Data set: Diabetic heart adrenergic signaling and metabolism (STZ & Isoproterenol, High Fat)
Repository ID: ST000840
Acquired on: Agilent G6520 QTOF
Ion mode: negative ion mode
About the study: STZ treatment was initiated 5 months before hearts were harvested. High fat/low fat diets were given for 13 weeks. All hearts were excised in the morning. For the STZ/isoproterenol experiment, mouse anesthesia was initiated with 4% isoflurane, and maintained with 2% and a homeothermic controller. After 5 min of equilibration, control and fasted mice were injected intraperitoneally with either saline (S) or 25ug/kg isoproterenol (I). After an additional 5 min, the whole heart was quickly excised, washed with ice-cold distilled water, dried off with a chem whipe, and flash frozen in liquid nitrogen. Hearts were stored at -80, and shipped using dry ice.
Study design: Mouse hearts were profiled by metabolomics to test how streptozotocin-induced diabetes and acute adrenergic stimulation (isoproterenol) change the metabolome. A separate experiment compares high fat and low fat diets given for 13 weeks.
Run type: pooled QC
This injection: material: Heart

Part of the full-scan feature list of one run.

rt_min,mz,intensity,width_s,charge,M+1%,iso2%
12.23,172.959,2.9e3,7,-,-,-
12.23,310.782,1.4e3,12,-,-,-
12.23,278.041,1.2e3,8,-,-,-
12.23,254.865,9.8e2,19,-,-,-
12.25,248.959,1.2e3,10,-,-,-
12.25,846.486,9.6e2,12,-,-,-
12.25,208.953,9.0e2,8,-,-,-
12.26,241.048,1.7e3,12,-,-,-
12.28,203.092,3.3e3,11,-,-,-
12.28,155.038,1.3e3,11,-,-,-
12.28,416.744,1.0e3,18,-,-,-
12.28,400.766,9.7e2,26,-,-,-
12.28,354.763,9.4e2,8,-,-,-
12.28,112.889,8.8e2,23,-,-,-
12.30,225.083,2.2e3,9,-,-,-
12.30,94.974,9.8e2,65,-,-,-
12.31,426.699,9.1e2,66,-,-,-
12.33,108.895,4.6e3,114,-,-,-
12.33,212.865,1.3e3,15,-,-,-
12.33,635.184,1.2e3,144,-,-,-
12.33,288.788,1.2e3,34,-,-,-
12.33,358.786,1.0e3,7,-,-,-
12.33,862.436,1.0e3,41,-,-,-
12.33,286.793,9.8e2,14,-,-,-
12.35,212.863,1.5e3,79,-,-,-
12.36,176.036,8.5e2,108,-,-,-
12.38,216.088,1.3e3,18,-,-,-
12.38,170.997,1.2e3,9,-,-,-
12.38,282.987,1.2e3,9,-,-,-
12.38,845.512,8.6e2,19,-,-,-
12.39,772.500,2.4e3,170,-,-,-
12.39,304.763,1.1e3,61,-,-,-
12.41,110.892,3.4e3,113,-,-,-
12.41,214.857,1.3e3,56,-,-,-
12.43,378.087,1.5e3,13,-,-,-
12.43,860.487,1.0e3,32,-,-,-
12.43,503.251,9.5e2,12,-,-,-
12.44,370.735,1.2e3,19,-,-,-
12.44,192.946,1.1e3,67,-,-,-
12.44,230.901,1.1e3,20,-,-,-
12.44,437.056,9.3e2,17,-,-,-
12.46,203.046,1.3e3,27,-,-,-
12.46,833.493,1.0e3,8,-,-,-
12.49,181.018,4.8e3,39,-,-,-
12.49,260.867,1.4e3,26,-,-,-
12.51,334.799,1.2e3,39,-,-,-
12.51,325.009,1.1e3,7,-,-,-
12.51,437.060,1.1e3,12,-,-,-
12.51,216.085,8.7e2,6,-,-,-
12.53,179.045,3.8e3,12,1,11,-
12.53,324.001,2.8e3,10,-,-,-
12.53,233.972,1.8e3,10,-,-,-
12.53,187.989,1.2e3,10,-,-,-
12.54,308.028,1.7e3,8,-,-,-
12.54,384.018,1.2e3,9,-,-,-
12.54,344.001,1.2e3,10,-,-,-
12.56,359.976,2.6e3,10,-,-,-
12.56,487.262,1.3e3,52,-,-,-
12.56,361.974,1.0e3,11,-,-,-
12.56,354.762,1.0e3,28,-,-,-
12.56,249.017,9.6e2,16,-,-,-
12.56,262.859,9.2e2,17,-,-,-
12.56,833.494,8.5e2,31,-,-,-
12.58,203.963,1.6e3,9,-,-,-
12.58,219.019,1.4e3,34,-,-,-
12.59,195.040,4.8e3,13,1,10,-
12.59,243.063,1.1e3,23,-,-,-
12.61,489.255,9.6e2,24,-,-,-
12.61,188.925,9.2e2,23,-,-,-
12.61,434.713,8.8e2,28,-,-,-
12.63,307.052,1.7e3,11,-,-,-
12.63,131.073,1.0e3,55,-,-,-
12.63,515.258,8.8e2,29,-,-,-
12.63,215.020,8.8e2,20,-,-,-
12.64,363.058,2.1e3,21,-,-,-
12.64,288.790,1.1e3,57,-,-,-
12.64,408.733,9.8e2,27,-,-,-
12.66,408.738,1.0e3,9,-,-,-
12.68,278.834,2.6e3,120,-,-,-
12.68,350.770,1.8e3,92,-,-,-
12.68,165.031,1.8e3,11,-,-,-
12.68,443.113,1.6e3,43,-,-,-
12.69,132.931,2.8e3,115,-,-,-
12.69,862.434,1.1e3,24,-,-,-
12.69,326.827,9.9e2,17,-,-,-
12.69,774.502,9.7e2,83,-,-,-
12.71,225.087,4.0e3,24,-,-,-
12.71,154.055,9.9e2,8,-,-,-
12.71,410.730,8.6e2,57,-,-,-
12.73,156.981,3.5e3,82,-,-,-
12.73,180.942,1.4e3,74,-,-,-
12.73,214.861,1.3e3,44,-,-,-
12.73,140.930,1.1e3,37,-,-,-
12.74,441.114,3.3e3,114,1,40,-
12.74,352.767,2.0e3,104,-,-,-
12.74,270.833,1.2e3,38,-,-,-
12.74,474.702,9.9e2,33,-,-,-
12.76,286.794,1.5e3,47,-,-,-
12.78,230.833,1.7e3,99,-,-,-
12.78,188.897,1.7e3,8,-,-,-
12.79,312.778,1.7e3,32,-,-,-
12.79,334.805,1.4e3,26,-,-,-
12.79,416.743,1.4e3,98,-,-,-
12.79,230.899,9.8e2,67,-,-,-
12.79,529.276,8.6e2,6,-,-,-
12.81,276.840,3.1e3,95,-,-,-
12.81,308.085,2.4e3,11,-,-,-
12.81,370.739,1.1e3,60,-,-,-
12.83,238.848,2.9e3,90,-,-,-
12.83,296.804,2.2e3,97,-,-,-
12.83,114.972,1.7e3,76,-,-,-
12.83,228.836,1.6e3,99,-,-,-
12.83,418.737,8.9e2,65,-,-,-
12.84,342.811,2.1e3,107,-,-,-
12.84,326.828,9.8e2,23,-,-,-
12.86,292.814,2.6e3,75,-,-,-
12.86,114.918,1.6e3,113,-,-,-
12.86,280.830,1.2e3,65,-,-,-
12.86,172.991,1.2e3,16,-,-,-
12.86,354.765,9.1e2,40,-,-,-
12.88,517.264,8.6e2,26,-,-,-
12.91,222.874,2.0e3,105,-,-,-
12.93,188.893,1.6e3,16,-,-,-
12.93,376.760,9.0e2,9,-,-,-
12.93,154.053,8.9e2,31,-,-,-
12.94,72.965,1.6e3,78,-,-,-
12.94,262.857,8.8e2,34,-,-,-
12.96,360.779,9.0e2,23,-,-,-
12.98,290.076,1.8e3,11,-,-,-
12.98,603.943,1.0e3,15,-,-,-
12.99,368.739,1.9e3,66,-,-,-
12.99,337.063,1.9e3,8,-,-,-
12.99,434.711,1.2e3,9,-,-,-
12.99,529.269,9.8e2,40,1,44,-
12.99,480.717,9.2e2,52,-,-,-
13.01,196.909,1.2e3,40,-,-,-
13.01,191.057,9.1e2,31,-,-,-
13.02,294.807,4.3e3,105,-,-,-
13.02,366.745,1.3e3,71,-,-,-
13.02,210.901,1.0e3,9,-,-,-
13.04,195.040,4.0e3,15,-,-,-
13.04,145.052,1.4e3,44,-,-,-
13.04,433.275,9.4e2,45,-,-,-
13.06,270.834,1.2e3,59,-,-,-
13.06,490.676,9.4e2,74,-,-,-
13.06,174.048,8.7e2,40,-,-,-
13.07,260.867,1.7e3,71,-,-,-
13.07,432.716,1.5e3,46,-,-,-
13.07,134.924,9.2e2,10,-,-,-
13.09,310.781,3.0e3,91,-,-,-
13.09,358.784,2.6e3,88,-,-,-
13.09,334.807,1.2e3,15,-,-,-
13.09,414.748,1.0e3,69,-,-,-
13.09,862.444,9.3e2,37,-,-,-
13.11,443.113,1.6e3,57,-,-,-
13.12,426.697,8.6e2,40,-,-,-
13.14,188.895,1.6e3,27,-,-,-
13.14,241.083,8.9e2,23,-,-,-
13.16,432.716,1.3e3,16,-,-,-
13.22,503.254,9.5e2,53,-,-,-
13.22,795.525,9.3e2,85,-,-,-
13.24,196.913,1.4e3,27,-,-,-
13.24,846.447,9.0e2,12,-,-,-
13.24,470.239,9.0e2,24,-,-,-
13.24,896.567,8.7e2,13,-,-,-
13.26,117.012,1.7e3,10,-,-,-
13.26,312.779,1.6e3,47,-,-,-
13.26,260.103,1.4e3,11,-,-,-
13.27,117.010,1.5e3,12,-,-,-
13.27,134.929,1.2e3,19,-,-,-
13.27,515.262,1.0e3,16,-,-,-
13.29,116.028,1.3e3,10,-,-,-
13.29,304.764,1.2e3,41,-,-,-
13.31,156.904,2.1e3,83,-,-,-
13.32,280.831,8.6e2,24,-,-,-
13.34,398.011,8.5e2,11,-,-,-
13.36,470.235,9.5e2,13,-,-,-
13.36,434.711,9.4e2,7,-,-,-
13.37,461.257,9.1e2,9,-,-,-
13.39,368.741,1.5e3,33,-,-,-
13.41,247.031,1.0e3,13,-,-,-
13.41,214.859,1.0e3,32,-,-,-
13.41,489.257,9.8e2,31,-,-,-
13.44,334.807,9.4e2,13,-,-,-
13.46,154.912,4.4e3,19,-,-,-
13.52,137.027,8.7e2,9,-,-,-
13.54,461.251,9.0e2,13,-,-,-
13.56,433.276,1.2e3,31,-,-,-
13.56,288.794,9.7e2,15,-,-,-
13.59,247.032,1.0e3,16,-,-,-
13.59,489.251,9.8e2,13,-,-,-
13.59,193.029,8.5e2,8,-,-,-
13.61,180.943,9.9e2,41,-,-,-
13.66,248.962,1.2e3,110,-,-,-
13.67,487.262,1.6e3,49,-,-,-
13.67,188.893,1.1e3,12,-,-,-
13.69,196.912,9.5e2,7,-,-,-
13.70,60.989,2.0e3,14,-,-,-
13.70,136.928,9.4e2,37,-,-,-
13.74,154.907,3.9e3,7,-,-,-
13.74,334.803,1.0e3,11,-,-,-
13.74,470.241,9.5e2,14,1,37,-
13.75,247.027,9.8e2,10,-,-,-
13.75,503.252,9.1e2,26,-,-,-
13.77,204.963,1.3e3,9,-,-,-
13.79,333.045,2.4e3,10,-,-,-
13.84,154.913,4.2e3,4,-,-,-
13.87,347.876,9.6e2,6,-,-,-
13.89,225.941,4.6e3,8,-,-,-
13.89,243.907,4.4e3,8,-,-,-
13.89,291.911,3.4e3,8,-,-,-
13.89,275.938,1.3e3,7,-,-,-
13.90,209.967,3.9e3,8,-,-,-
13.90,227.935,3.9e3,9,-,-,-
13.90,307.885,2.8e3,8,-,-,-
13.90,267.950,2.6e3,8,-,-,-
13.90,189.978,2.5e3,10,-,-,-
13.90,245.904,2.2e3,9,-,-,-
13.90,251.977,2.0e3,10,-,-,-
13.92,346.972,3.3e3,7,-,-,-
13.92,134.887,2.4e3,20,-,-,-
13.92,229.930,1.6e3,9,-,-,-
13.92,211.962,1.2e3,12,-,-,-
13.92,959.942,1.2e3,134,-,-,-
13.92,379.921,1.0e3,9,-,-,-
13.92,571.894,9.9e2,5,-,-,-
13.92,436.877,9.7e2,4,-,-,-
13.94,88.034,4.8e3,10,-,-,-
13.94,495.979,1.7e3,6,-,-,-
13.94,458.025,1.4e3,6,-,-,-
13.94,533.937,1.3e3,5,-,-,-
13.94,205.953,1.3e3,6,-,-,-
13.94,136.883,1.0e3,26,-,-,-
13.94,191.975,9.4e2,9,-,-,-
13.94,517.963,9.0e2,6,-,-,-
13.95,71.009,4.8e3,10,-,-,-
13.95,473.999,2.3e3,6,-,-,-
13.95,511.960,1.7e3,6,-,-,-
13.95,309.018,1.6e3,7,-,-,-
13.95,342.965,1.1e3,9,-,-,-
13.97,509.995,2.0e3,8,1,23,-
13.97,394.934,1.7e3,10,-,-,-
13.97,531.979,1.7e3,6,-,-,-
13.97,569.928,1.1e3,8,-,-,-
13.97,488.010,9.7e2,7,-,-,-
13.99,360.987,3.5e3,7,-,-,-
13.99,323.032,2.4e3,11,-,-,-
13.99,525.970,2.0e3,7,-,-,-
13.99,547.952,2.0e3,6,-,-,-
14.00,524.009,2.3e3,8,1,21,-
14.00,545.991,1.9e3,7,-,-,-
14.02,539.984,2.3e3,7,-,-,-
14.02,561.967,2.2e3,6,-,-,-
14.02,599.923,1.4e3,5,-,-,-
14.02,583.949,1.2e3,7,-,-,-
14.04,980.607,1.2e3,9,-,-,-
14.07,337.048,4.5e3,9,1,17,-
14.07,591.955,2.5e3,9,-,-,-
14.07,281.965,2.1e3,8,-,-,-
14.07,597.962,2.0e3,8,1,21,-
14.07,281.235,1.9e3,198,-,-,-
14.07,553.998,1.7e3,9,-,-,-
14.07,221.964,1.6e3,14,-,-,-
14.07,593.950,1.1e3,7,-,-,-
14.07,615.922,9.3e2,6,-,-,-
14.07,671.893,8.9e2,8,-,-,-
14.09,575.979,3.8e3,9,1,23,-
14.09,613.932,2.9e3,9,-,-,-
14.09,560.006,2.5e3,10,-,-,-
14.09,538.025,1.2e3,8,-,-,-
14.09,979.605,1.2e3,8,-,-,-
14.09,359.031,1.1e3,10,-,-,-
14.09,629.906,9.7e2,7,-,-,-
14.09,782.961,8.8e2,8,-,-,-
14.09,581.986,8.6e2,5,-,-,-
14.10,466.904,1.2e3,8,-,-,-
14.10,208.009,1.1e3,10,-,-,-
14.10,544.029,8.9e2,8,-,-,-
14.10,687.863,8.8e2,8,-,-,-
14.12,239.956,4.8e3,14,-,-,-
14.12,219.967,3.5e3,13,-,-,-
14.12,265.991,2.2e3,14,-,-,-
14.12,259.917,2.2e3,17,-,-,-
14.12,464.907,1.8e3,11,-,-,-
14.12,894.558,1.3e3,10,-,-,-
14.14,241.949,4.5e3,15,1,11,43
14.14,257.922,4.5e3,15,-,-,-
14.14,223.982,4.1e3,16,-,-,-
14.14,321.900,2.5e3,14,-,-,-
14.14,259.920,2.4e3,14,-,-,-
14.14,281.962,2.0e3,7,-,-,-
14.14,437.057,1.8e3,46,-,-,-
14.14,225.975,1.5e3,11,-,-,-
14.14,448.933,1.3e3,11,-,-,-
14.14,480.881,1.0e3,10,-,-,-
14.14,446.941,9.1e2,10,-,-,-
14.15,305.926,3.6e3,11,-,-,-
14.15,289.952,1.4e3,11,-,-,-
14.17,379.861,1.4e3,9,-,-,-
14.17,297.914,1.2e3,12,-,-,-
14.17,361.892,1.0e3,14,-,-,-
14.17,299.910,9.6e2,7,-,-,-
14.17,315.881,9.1e2,9,-,-,-
14.22,110.892,1.3e3,46,-,-,-
14.22,222.876,1.1e3,9,-,-,-
14.25,154.906,4.3e3,50,-,-,-
14.25,443.117,9.8e2,9,-,-,-
14.25,228.836,8.9e2,14,-,-,-
14.27,238.848,2.0e3,18,-,-,-
14.27,418.051,1.2e3,40,-,-,-
14.27,156.904,1.1e3,59,-,-,-
14.29,419.046,4.2e3,41,1,23,-
14.29,310.780,9.4e2,34,-,-,-
14.29,296.804,8.7e2,28,-,-,-
14.30,276.840,1.9e3,53,-,-,-
14.30,294.808,1.7e3,47,-,-,-
14.30,160.051,1.4e3,11,-,-,-
14.32,108.895,1.8e3,40,-,-,-
14.33,358.784,1.2e3,43,-,-,-
14.33,868.546,1.1e3,11,-,-,-
14.33,342.810,1.1e3,53,-,-,-
14.35,60.989,1.4e3,53,-,-,-
14.35,222.873,1.3e3,36,-,-,-
14.37,292.814,1.2e3,30,-,-,-
14.38,489.259,1.3e3,29,-,-,-
14.40,525.040,2.5e3,9,-,-,-
14.40,523.059,1.6e3,10,-,-,-
14.40,180.942,1.1e3,40,-,-,-
14.40,443.115,1.0e3,59,-,-,-
14.40,651.918,8.7e2,11,-,-,-
14.42,487.080,4.0e3,9,1,25,-
14.42,523.055,1.8e3,10,1,24,-
14.42,722.017,1.5e3,12,1,39,-
14.42,503.252,8.9e2,27,-,-,-
14.43,662.076,3.6e3,11,1,31,-
14.43,562.013,3.3e3,10,1,33,-
14.43,736.006,1.8e3,11,1,24,86
14.43,635.944,9.5e2,10,-,-,-
14.43,274.038,8.9e2,15,-,-,-
14.43,509.065,8.8e2,9,-,-,-
14.45,247.030,1.3e3,39,-,-,-
14.47,441.115,2.0e3,149,-,-,-
14.47,278.834,1.5e3,45,-,-,-
14.47,515.262,9.6e2,18,-,-,-
14.47,405.140,9.4e2,34,-,-,-
14.47,447.252,9.2e2,27,-,-,-
14.47,345.074,9.1e2,24,-,-,-
14.48,720.033,1.0e3,12,-,-,-
14.50,255.220,2.8e3,232,-,-,-
14.50,461.254,1.1e3,30,-,-,-
14.52,260.867,1.2e3,54,-,-,-
14.52,72.965,1.1e3,55,-,-,-
14.55,253.036,9.9e2,11,-,-,-
14.58,238.850,1.0e3,9,-,-,-
14.62,447.249,8.7e2,11,-,-,-
14.62,582.170,8.5e2,10,-,-,-
14.73,210.992,9.8e2,9,-,-,-
14.75,188.892,9.4e2,12,-,-,-
14.75,210.989,8.9e2,8,-,-,-
14.77,294.812,1.1e3,8,-,-,-
14.77,345.072,1.0e3,8,-,-,-
14.87,222.875,1.1e3,30,-,-,-
14.87,938.967,9.0e2,96,-,-,-
14.88,204.902,3.3e3,101,-,-,-
14.88,248.961,1.0e3,91,-,-,-
14.93,154.934,3.3e3,52,-,-,-
14.95,245.074,4.2e3,12,1,19,-
14.95,156.910,1.0e3,6,-,-,-
14.96,399.014,1.8e3,8,-,-,-
14.96,383.038,1.0e3,5,-,-,-
14.96,503.258,8.6e2,9,-,-,-
14.98,489.260,1.0e3,10,-,-,-
15.06,261.004,1.3e3,8,-,-,-
15.06,419.049,1.0e3,8,-,-,-
15.06,325.014,9.9e2,26,-,-,-
15.08,276.977,1.9e3,10,-,-,-
15.10,146.035,9.1e2,10,-,-,-
15.13,258.911,1.1e3,9,-,-,-
15.13,447.257,1.0e3,38,-,-,-
15.21,278.836,9.9e2,11,-,-,-
15.23,154.928,3.5e3,12,-,-,-
15.23,122.960,1.6e3,68,-,-,-
15.23,488.256,8.6e2,20,-,-,-
15.26,132.931,1.2e3,22,-,-,-
15.28,260.868,1.0e3,13,-,-,-
15.33,272.043,1.7e3,10,-,-,-
15.33,345.075,1.1e3,34,-,-,-
15.36,289.102,4.0e3,10,-,-,-
15.38,249.023,9.0e2,7,-,-,-
15.40,444.218,9.1e2,8,-,-,-
15.40,198.943,9.0e2,41,-,-,-
15.41,482.990,2.4e3,11,1,30,17
15.43,154.932,3.6e3,13,-,-,-
15.43,467.016,1.9e3,13,-,-,-
15.43,503.256,9.8e2,22,-,-,-
15.45,447.254,1.1e3,62,-,-,-
15.46,387.101,3.2e3,11,1,34,-
15.46,388.115,9.1e2,71,-,-,-
15.46,409.081,8.9e2,6,-,-,-
15.50,434.281,9.9e2,8,-,-,-
